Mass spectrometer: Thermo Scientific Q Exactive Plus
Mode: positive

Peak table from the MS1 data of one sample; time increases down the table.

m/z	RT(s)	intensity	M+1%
619.3819	672	6.9e5	-
626.1929	672	6.5e5	-
827.4778	672	6.1e5	83
619.1812	672	6.0e5	-
622.7873	672	6.0e5	61
625.7908	672	5.8e5	-
520.1660	672	5.5e5	-
615.5746	672	5.3e5	57
612.7725	672	5.1e5	-
618.9804	672	4.9e5	-
602.3741	672	4.6e5	-
622.3862	672	4.6e5	-
616.1778	672	4.5e5	-
638.2025	673	2.0e6	-
534.8411	673	1.9e6	-
506.2776	673	1.9e6	-
638.4031	673	1.6e6	-
546.3122	673	1.3e6	73
551.9877	673	1.2e6	84
638.0019	673	1.2e6	109
638.6044	673	1.0e6	-
647.3065	673	1.0e6	38
534.6737	673	9.9e5	139
540.6369	673	8.3e5	96
624.5815	673	7.4e5	-
623.1877	673	6.9e5	-
627.9866	673	6.3e5	-
634.9976	673	5.8e5	-
623.5892	673	5.4e5	-
631.3920	673	5.4e5	-
533.3081	673	5.2e5	-
631.1912	673	4.5e5	-
627.7846	673	4.4e5	-
532.1705	673	4.4e5	-
542.1788	674	1.3e6	-
647.0080	674	1.2e6	-
647.2086	674	8.4e5	-
646.8073	674	7.6e5	-
623.3881	674	7.5e5	-
542.0116	674	6.5e5	151
